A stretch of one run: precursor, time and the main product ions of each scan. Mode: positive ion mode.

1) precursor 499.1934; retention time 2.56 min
| m/z | rel. int. |
|---|---|
| 122.0376 | 16 |
| 137.0595 | 55 |
| 179.0722 | 17 |
| 181.0631 | 11 |
| 183.0799 | 11 |
| 213.1132 | 14 |
| 225.1038 | 11 |
| 271.0952 | 100 |
| 272.1013 | 16 |
| 297.1087 | 9 |

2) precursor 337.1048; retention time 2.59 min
| m/z | rel. int. |
|---|---|
| 129.1024 | 4 |
| 157.0843 | 6 |
| 175.0952 | 3 |
| 187.1174 | 4 |
| 205.0498 | 6 |
| 220.0973 | 4 |
| 238.0551 | 4 |
| 312.0551 | 4 |
| 335.1285 | 4 |
| 337.1028 | 100 |

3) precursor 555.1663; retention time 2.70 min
| m/z | rel. int. |
|---|---|
| 129.1029 | 16 |
| 153.0517 | 15 |
| 181.0488 | 100 |
| 182.0502 | 15 |
| 199.0604 | 14 |
| 309.1754 | 12 |
| 337.1013 | 39 |
| 343.1044 | 32 |
| 344.1093 | 14 |
| 553.3157 | 27 |

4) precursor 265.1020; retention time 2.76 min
| m/z | rel. int. |
|---|---|
| 118.0389 | 14 |
| 153.0983 | 9 |
| 175.0374 | 23 |
| 179.0716 | 9 |
| 185.1429 | 11 |
| 207.0645 | 100 |
| 225.0757 | 21 |
| 263.0309 | 10 |
| 263.0857 | 10 |
| 265.1034 | 81 |

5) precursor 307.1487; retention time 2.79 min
| m/z | rel. int. |
|---|---|
| 137.0601 | 8 |
| 181.0511 | 13 |
| 189.0424 | 8 |
| 207.0762 | 8 |
| 213.0805 | 8 |
| 268.0524 | 9 |
| 277.0635 | 8 |
| 289.1332 | 14 |
| 305.1445 | 13 |
| 307.1496 | 100 |

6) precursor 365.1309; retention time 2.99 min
| m/z | rel. int. |
|---|---|
| 148.0482 | 14 |
| 149.0587 | 5 |
| 159.0016 | 4 |
| 162.0647 | 5 |
| 184.0950 | 4 |
| 185.1124 | 17 |
| 193.0877 | 6 |
| 218.1280 | 22 |
| 236.1385 | 58 |
| 365.1349 | 100 |

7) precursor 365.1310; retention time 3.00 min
| m/z | rel. int. |
|---|---|
| 115.0543 | 5 |
| 173.1385 | 5 |
| 185.1162 | 7 |
| 203.0580 | 6 |
| 204.0863 | 5 |
| 218.1340 | 8 |
| 236.1386 | 16 |
| 363.1714 | 7 |
| 363.2173 | 6 |
| 365.1343 | 100 |

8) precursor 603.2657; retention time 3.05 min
| m/z | rel. int. |
|---|---|
| 209.0484 | 21 |
| 227.0589 | 26 |
| 229.0630 | 7 |
| 245.0691 | 42 |
| 263.0800 | 23 |
| 307.1454 | 8 |
| 365.1324 | 9 |
| 415.1625 | 100 |
| 416.1633 | 27 |
| 433.1701 | 7 |

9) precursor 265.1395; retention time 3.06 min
| m/z | rel. int. |
|---|---|
| 115.0522 | 10 |
| 149.0924 | 11 |
| 191.1076 | 11 |
| 205.0900 | 14 |
| 209.1165 | 30 |
| 210.1156 | 9 |
| 245.0694 | 11 |
| 249.1146 | 10 |
| 249.1485 | 16 |
| 265.1400 | 100 |

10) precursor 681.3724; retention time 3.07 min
| m/z | rel. int. |
|---|---|
| 186.1198 | 8 |
| 307.1520 | 20 |
| 309.1679 | 19 |
| 337.1034 | 64 |
| 338.1073 | 17 |
| 365.1337 | 100 |
| 365.1887 | 20 |
| 366.1361 | 19 |
| 390.2410 | 8 |
| 681.3763 | 38 |

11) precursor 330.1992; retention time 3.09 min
| m/z | rel. int. |
|---|---|
| 105.0323 | 56 |
| 105.0700 | 15 |
| 149.0577 | 100 |
| 150.0641 | 30 |
| 151.0749 | 12 |
| 155.1051 | 49 |
| 159.0773 | 20 |
| 272.1038 | 22 |
| 295.1611 | 32 |
| 313.1744 | 44 |

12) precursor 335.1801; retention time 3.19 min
| m/z | rel. int. |
|---|---|
| 105.0333 | 11 |
| 121.0259 | 11 |
| 125.0949 | 17 |
| 149.0578 | 57 |
| 150.0606 | 19 |
| 163.0732 | 20 |
| 181.1206 | 12 |
| 198.1453 | 11 |
| 333.1694 | 20 |
| 335.1794 | 100 |

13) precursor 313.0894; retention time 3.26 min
| m/z | rel. int. |
|---|---|
| 105.0327 | 19 |
| 128.0593 | 9 |
| 133.0623 | 8 |
| 141.0893 | 8 |
| 149.0594 | 100 |
| 151.0389 | 18 |
| 237.0912 | 10 |
| 261.1830 | 13 |
| 279.1367 | 10 |
| 295.0855 | 12 |

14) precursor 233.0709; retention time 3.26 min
| m/z | rel. int. |
|---|---|
| 93.0717 | 89 |
| 129.0776 | 79 |
| 135.0356 | 86 |
| 148.0726 | 75 |
| 171.1194 | 79 |
| 173.0571 | 75 |
| 173.1057 | 82 |
| 178.9986 | 82 |
| 184.0435 | 100 |
| 196.1329 | 82 |

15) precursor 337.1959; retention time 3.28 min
| m/z | rel. int. |
|---|---|
| 165.0240 | 19 |
| 165.0802 | 18 |
| 175.0691 | 20 |
| 207.0777 | 20 |
| 217.1316 | 18 |
| 300.1496 | 20 |
| 317.1015 | 19 |
| 335.1515 | 22 |
| 335.1822 | 80 |
| 337.2000 | 100 |

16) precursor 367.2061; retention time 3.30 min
| m/z | rel. int. |
|---|---|
| 167.0669 | 5 |
| 195.1002 | 8 |
| 205.0780 | 8 |
| 251.1241 | 18 |
| 291.1537 | 7 |
| 309.1689 | 18 |
| 310.1756 | 5 |
| 365.1347 | 100 |
| 365.1914 | 20 |
| 367.2086 | 76 |

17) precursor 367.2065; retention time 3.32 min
| m/z | rel. int. |
|---|---|
| 239.1302 | 7 |
| 243.0964 | 8 |
| 251.1242 | 38 |
| 252.1321 | 11 |
| 309.1631 | 15 |
| 310.1700 | 10 |
| 331.1877 | 8 |
| 365.1341 | 100 |
| 365.1917 | 30 |
| 367.2066 | 70 |

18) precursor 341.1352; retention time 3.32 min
| m/z | rel. int. |
|---|---|
| 105.0336 | 30 |
| 107.0479 | 13 |
| 137.0600 | 16 |
| 163.0740 | 100 |
| 164.0770 | 10 |
| 231.0798 | 9 |
| 279.1000 | 14 |
| 325.1954 | 8 |
| 339.1153 | 9 |
| 339.1747 | 9 |

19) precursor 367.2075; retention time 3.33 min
| m/z | rel. int. |
|---|---|
| 251.1237 | 25 |
| 252.1290 | 5 |
| 277.0969 | 4 |
| 291.1622 | 4 |
| 293.1362 | 6 |
| 305.0501 | 5 |
| 309.1682 | 11 |
| 365.1350 | 100 |
| 365.1893 | 32 |
| 367.2078 | 61 |

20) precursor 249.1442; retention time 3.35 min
| m/z | rel. int. |
|---|---|
| 105.0722 | 10 |
| 123.0423 | 10 |
| 142.0651 | 10 |
| 146.0711 | 15 |
| 156.0870 | 10 |
| 189.0857 | 11 |
| 211.1589 | 10 |
| 215.0946 | 11 |
| 217.0474 | 23 |
| 249.1454 | 100 |

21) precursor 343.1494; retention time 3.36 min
| m/z | rel. int. |
|---|---|
| 97.0629 | 7 |
| 105.0327 | 38 |
| 106.0358 | 8 |
| 155.0950 | 8 |
| 163.0746 | 100 |
| 164.0768 | 14 |
| 211.1317 | 7 |
| 247.1218 | 8 |
| 309.2060 | 13 |
| 311.1842 | 8 |

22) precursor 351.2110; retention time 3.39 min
| m/z | rel. int. |
|---|---|
| 106.0362 | 7 |
| 230.1316 | 6 |
| 235.0937 | 11 |
| 277.0965 | 5 |
| 293.1366 | 10 |
| 307.1457 | 5 |
| 317.1687 | 7 |
| 349.1649 | 5 |
| 349.1992 | 7 |
| 351.2139 | 100 |

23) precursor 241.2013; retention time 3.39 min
| m/z | rel. int. |
|---|---|
| 105.0339 | 12 |
| 151.1122 | 10 |
| 163.0751 | 13 |
| 171.0674 | 9 |
| 198.1484 | 9 |
| 207.1356 | 16 |
| 223.1283 | 12 |
| 225.1454 | 9 |
| 239.1224 | 9 |
| 241.2009 | 100 |

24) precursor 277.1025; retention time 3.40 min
| m/z | rel. int. |
|---|---|
| 120.0852 | 5 |
| 157.9952 | 5 |
| 171.0335 | 4 |
| 177.0501 | 5 |
| 212.0928 | 5 |
| 241.1416 | 5 |
| 262.1419 | 12 |
| 262.1803 | 4 |
| 273.0491 | 5 |
| 277.1040 | 100 |

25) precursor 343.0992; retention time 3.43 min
| m/z | rel. int. |
|---|---|
| 105.0325 | 42 |
| 106.0353 | 8 |
| 159.1168 | 9 |
| 163.0744 | 100 |
| 164.0784 | 14 |
| 181.0487 | 19 |
| 182.0512 | 7 |
| 199.0568 | 7 |
| 211.1685 | 7 |
| 247.1685 | 8 |

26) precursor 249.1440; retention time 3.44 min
| m/z | rel. int. |
|---|---|
| 100.0470 | 6 |
| 115.0541 | 6 |
| 133.0676 | 8 |
| 184.0921 | 7 |
| 191.1052 | 9 |
| 194.1250 | 8 |
| 203.0875 | 7 |
| 229.0260 | 6 |
| 232.1628 | 7 |
| 249.1459 | 100 |

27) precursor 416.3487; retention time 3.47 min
| m/z | rel. int. |
|---|---|
| 98.0971 | 9 |
| 126.1022 | 5 |
| 127.0819 | 6 |
| 145.1000 | 9 |
| 185.0835 | 6 |
| 255.2128 | 5 |
| 277.2077 | 6 |
| 282.0816 | 5 |
| 383.1988 | 7 |
| 416.3510 | 100 |

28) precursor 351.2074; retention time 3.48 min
| m/z | rel. int. |
|---|---|
| 113.0244 | 25 |
| 154.1275 | 39 |
| 171.0665 | 75 |
| 194.1195 | 28 |
| 203.0932 | 27 |
| 225.1133 | 47 |
| 261.1739 | 27 |
| 289.0900 | 27 |
| 343.7599 | 26 |
| 349.1966 | 100 |

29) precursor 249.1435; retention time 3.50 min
| m/z | rel. int. |
|---|---|
| 100.0489 | 6 |
| 132.9643 | 6 |
| 142.0554 | 6 |
| 160.9930 | 7 |
| 164.0777 | 6 |
| 191.1393 | 7 |
| 196.0854 | 7 |
| 213.1074 | 7 |
| 229.0830 | 7 |
| 249.1455 | 100 |

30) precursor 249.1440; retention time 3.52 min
| m/z | rel. int. |
|---|---|
| 135.0679 | 7 |
| 137.0941 | 10 |
| 189.0533 | 10 |
| 190.1565 | 7 |
| 193.1202 | 7 |
| 213.1195 | 8 |
| 229.0817 | 8 |
| 232.0778 | 7 |
| 247.0820 | 10 |
| 249.1443 | 100 |

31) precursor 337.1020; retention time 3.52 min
| m/z | rel. int. |
|---|---|
| 105.0659 | 3 |
| 109.1022 | 3 |
| 181.0841 | 3 |
| 199.0925 | 4 |
| 237.1542 | 3 |
| 249.1132 | 5 |
| 301.1214 | 3 |
| 335.1813 | 21 |
| 335.2160 | 4 |
| 337.1044 | 100 |

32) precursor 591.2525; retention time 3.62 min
| m/z | rel. int. |
|---|---|
| 175.1111 | 9 |
| 181.0472 | 11 |
| 209.1224 | 10 |
| 363.1820 | 11 |
| 365.1350 | 100 |
| 365.1971 | 20 |
| 366.1402 | 18 |
| 367.2085 | 11 |
| 433.1891 | 11 |
| 578.8699 | 10 |

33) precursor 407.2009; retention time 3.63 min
| m/z | rel. int. |
|---|---|
| 153.1301 | 7 |
| 165.0928 | 7 |
| 251.1264 | 17 |
| 319.0868 | 8 |
| 350.6946 | 8 |
| 380.2471 | 9 |
| 405.1474 | 8 |
| 405.1840 | 12 |
| 405.2249 | 12 |
| 407.2028 | 100 |

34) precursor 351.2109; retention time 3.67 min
| m/z | rel. int. |
|---|---|
| 109.0669 | 5 |
| 151.0803 | 6 |
| 172.0777 | 5 |
| 174.1336 | 4 |
| 191.0623 | 4 |
| 193.0820 | 6 |
| 225.1580 | 5 |
| 289.0829 | 5 |
| 349.1957 | 32 |
| 351.2126 | 100 |

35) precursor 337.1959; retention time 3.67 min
| m/z | rel. int. |
|---|---|
| 108.0436 | 6 |
| 173.0623 | 7 |
| 195.0622 | 6 |
| 214.1447 | 6 |
| 235.1247 | 9 |
| 245.1236 | 7 |
| 295.1209 | 7 |
| 335.1794 | 9 |
| 335.2238 | 9 |
| 337.1967 | 100 |

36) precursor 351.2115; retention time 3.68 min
| m/z | rel. int. |
|---|---|
| 139.1112 | 2 |
| 151.0925 | 2 |
| 153.0834 | 2 |
| 179.1274 | 2 |
| 251.1664 | 2 |
| 317.2084 | 2 |
| 333.2052 | 3 |
| 349.1624 | 6 |
| 349.1968 | 12 |
| 351.2124 | 100 |

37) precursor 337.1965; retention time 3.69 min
| m/z | rel. int. |
|---|---|
| 144.0910 | 18 |
| 167.0682 | 18 |
| 229.1672 | 21 |
| 233.1602 | 19 |
| 254.1813 | 18 |
| 257.1823 | 24 |
| 257.2524 | 21 |
| 335.0716 | 24 |
| 335.1800 | 43 |
| 337.1992 | 100 |

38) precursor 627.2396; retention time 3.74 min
| m/z | rel. int. |
|---|---|
| 121.0664 | 15 |
| 133.0692 | 13 |
| 149.0581 | 20 |
| 177.0558 | 16 |
| 181.0470 | 11 |
| 191.0697 | 25 |
| 209.0794 | 100 |
| 210.0837 | 16 |
| 263.0909 | 11 |
| 417.1512 | 27 |

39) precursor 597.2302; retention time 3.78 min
| m/z | rel. int. |
|---|---|
| 161.0581 | 19 |
| 167.0700 | 42 |
| 181.0503 | 64 |
| 191.0698 | 95 |
| 225.0794 | 28 |
| 263.0901 | 48 |
| 357.1346 | 23 |
| 399.1354 | 20 |
| 417.1551 | 100 |
| 418.1564 | 23 |

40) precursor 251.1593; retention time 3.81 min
| m/z | rel. int. |
|---|---|
| 105.0323 | 7 |
| 107.0808 | 7 |
| 115.0537 | 7 |
| 149.0129 | 7 |
| 177.0872 | 7 |
| 182.0558 | 8 |
| 198.1064 | 7 |
| 206.1533 | 8 |
| 219.1040 | 7 |
| 251.1612 | 100 |

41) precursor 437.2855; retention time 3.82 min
| m/z | rel. int. |
|---|---|
| 135.0811 | 13 |
| 157.0845 | 7 |
| 195.1236 | 10 |
| 199.0618 | 7 |
| 215.1936 | 7 |
| 420.2431 | 10 |
| 435.1911 | 9 |
| 435.2367 | 30 |
| 435.2664 | 38 |
| 437.2866 | 100 |

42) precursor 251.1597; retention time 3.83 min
| m/z | rel. int. |
|---|---|
| 99.0809 | 4 |
| 106.0362 | 4 |
| 117.0824 | 4 |
| 121.1048 | 4 |
| 165.0214 | 4 |
| 191.0972 | 4 |
| 231.1097 | 6 |
| 239.1485 | 4 |
| 249.1472 | 11 |
| 251.1608 | 100 |

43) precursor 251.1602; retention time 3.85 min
| m/z | rel. int. |
|---|---|
| 105.0331 | 7 |
| 143.0666 | 5 |
| 159.1142 | 5 |
| 194.0833 | 5 |
| 210.1227 | 5 |
| 221.1545 | 5 |
| 232.1384 | 5 |
| 233.1501 | 6 |
| 249.1446 | 12 |
| 251.1612 | 100 |

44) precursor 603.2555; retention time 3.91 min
| m/z | rel. int. |
|---|---|
| 167.0725 | 18 |
| 201.1172 | 10 |
| 235.1702 | 10 |
| 245.1344 | 10 |
| 261.1079 | 19 |
| 365.1343 | 100 |
| 366.1355 | 11 |
| 377.2058 | 10 |
| 387.1417 | 12 |
| 388.1476 | 19 |

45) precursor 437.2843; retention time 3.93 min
| m/z | rel. int. |
|---|---|
| 109.1002 | 4 |
| 119.0482 | 4 |
| 167.0759 | 4 |
| 191.1091 | 4 |
| 255.0538 | 4 |
| 259.0957 | 5 |
| 263.0888 | 6 |
| 435.2378 | 9 |
| 435.2662 | 17 |
| 437.2846 | 100 |

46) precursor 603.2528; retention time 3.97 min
| m/z | rel. int. |
|---|---|
| 160.9931 | 5 |
| 197.0096 | 4 |
| 261.1083 | 22 |
| 262.1118 | 5 |
| 365.1349 | 100 |
| 365.1973 | 5 |
| 366.1376 | 30 |
| 367.1071 | 6 |
| 367.1464 | 5 |
| 385.1215 | 6 |

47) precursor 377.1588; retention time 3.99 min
| m/z | rel. int. |
|---|---|
| 149.0576 | 6 |
| 163.0739 | 4 |
| 179.0020 | 5 |
| 215.0243 | 11 |
| 258.1007 | 100 |
| 259.0996 | 11 |
| 295.0830 | 11 |
| 296.0844 | 8 |
| 313.0973 | 7 |
| 375.2069 | 4 |

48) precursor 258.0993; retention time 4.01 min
| m/z | rel. int. |
|---|---|
| 105.0326 | 48 |
| 106.0356 | 5 |
| 135.0426 | 4 |
| 163.0747 | 100 |
| 164.0774 | 27 |
| 165.0853 | 3 |
| 225.1462 | 3 |
| 239.1279 | 41 |
| 240.1306 | 12 |
| 258.1009 | 20 |

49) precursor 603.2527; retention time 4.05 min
| m/z | rel. int. |
|---|---|
| 131.0858 | 5 |
| 215.0237 | 7 |
| 261.1077 | 30 |
| 262.1128 | 8 |
| 363.1711 | 4 |
| 365.1354 | 100 |
| 366.1382 | 26 |
| 367.1054 | 6 |
| 385.1189 | 5 |
| 515.2038 | 6 |

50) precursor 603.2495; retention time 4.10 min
| m/z | rel. int. |
|---|---|
| 121.0654 | 5 |
| 131.0845 | 7 |
| 149.0977 | 7 |
| 209.0377 | 7 |
| 261.1118 | 12 |
| 337.0960 | 5 |
| 365.1343 | 100 |
| 366.1364 | 24 |
| 369.1869 | 5 |
| 385.1205 | 5 |

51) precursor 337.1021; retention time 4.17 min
| m/z | rel. int. |
|---|---|
| 117.0050 | 3 |
| 119.0505 | 4 |
| 147.0801 | 6 |
| 193.1568 | 3 |
| 207.1375 | 5 |
| 248.1698 | 3 |
| 297.1467 | 4 |
| 299.1240 | 4 |
| 335.2193 | 27 |
| 337.1039 | 100 |

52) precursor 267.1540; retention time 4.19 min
| m/z | rel. int. |
|---|---|
| 110.0263 | 9 |
| 115.0391 | 10 |
| 125.0928 | 16 |
| 143.1048 | 9 |
| 177.2089 | 9 |
| 186.0774 | 9 |
| 239.0933 | 9 |
| 247.0966 | 9 |
| 265.1432 | 12 |
| 267.1553 | 100 |

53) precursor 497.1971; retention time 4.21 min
| m/z | rel. int. |
|---|---|
| 259.0928 | 100 |
| 260.0963 | 16 |
| 261.1083 | 43 |
| 262.1106 | 8 |
| 263.1131 | 7 |
| 379.2785 | 4 |
| 461.3247 | 4 |
| 495.2179 | 6 |
| 495.2500 | 5 |
| 497.1974 | 25 |

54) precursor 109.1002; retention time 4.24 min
| m/z | rel. int. |
|---|---|
| 107.0836 | 10 |
| 109.1006 | 100 |

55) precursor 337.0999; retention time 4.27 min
| m/z | rel. int. |
|---|---|
| 111.0778 | 5 |
| 149.0943 | 4 |
| 185.1115 | 5 |
| 189.0507 | 5 |
| 237.1482 | 8 |
| 247.0936 | 5 |
| 265.1861 | 4 |
| 335.1776 | 5 |
| 335.2156 | 27 |
| 337.1040 | 100 |

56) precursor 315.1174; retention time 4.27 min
| m/z | rel. int. |
|---|---|
| 105.0323 | 35 |
| 105.0721 | 7 |
| 106.0375 | 9 |
| 149.0586 | 100 |
| 150.0605 | 14 |
| 189.1273 | 7 |
| 209.1559 | 9 |
| 277.2175 | 14 |
| 307.1440 | 7 |
| 313.2029 | 8 |

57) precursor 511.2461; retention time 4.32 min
| m/z | rel. int. |
|---|---|
| 169.0825 | 14 |
| 237.0994 | 18 |
| 265.1794 | 18 |
| 337.1107 | 19 |
| 345.1938 | 16 |
| 363.2019 | 42 |
| 381.2197 | 16 |
| 493.2849 | 14 |
| 509.2520 | 22 |
| 511.2508 | 100 |

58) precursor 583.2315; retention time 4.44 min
| m/z | rel. int. |
|---|---|
| 117.0931 | 9 |
| 182.1227 | 9 |
| 184.0974 | 9 |
| 267.1580 | 10 |
| 368.0798 | 10 |
| 531.2875 | 10 |
| 580.3533 | 16 |
| 581.2870 | 10 |
| 581.3610 | 16 |
| 583.2336 | 100 |

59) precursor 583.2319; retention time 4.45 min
| m/z | rel. int. |
|---|---|
| 119.0807 | 10 |
| 121.0654 | 9 |
| 137.0926 | 14 |
| 168.0997 | 12 |
| 177.1148 | 12 |
| 291.1992 | 10 |
| 320.7012 | 10 |
| 365.1394 | 14 |
| 567.3156 | 11 |
| 583.2363 | 100 |

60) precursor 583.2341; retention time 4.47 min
| m/z | rel. int. |
|---|---|
| 107.0500 | 16 |
| 133.0856 | 21 |
| 143.0844 | 13 |
| 235.1412 | 14 |
| 245.1269 | 13 |
| 337.1007 | 13 |
| 580.3444 | 25 |
| 581.2891 | 12 |
| 581.3622 | 20 |
| 583.2346 | 100 |

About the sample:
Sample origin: Homo sapiens
MS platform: maXis
Study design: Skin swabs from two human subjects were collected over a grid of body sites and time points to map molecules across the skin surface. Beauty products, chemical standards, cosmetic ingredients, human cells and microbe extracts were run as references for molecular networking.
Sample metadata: material: skin swab
Study: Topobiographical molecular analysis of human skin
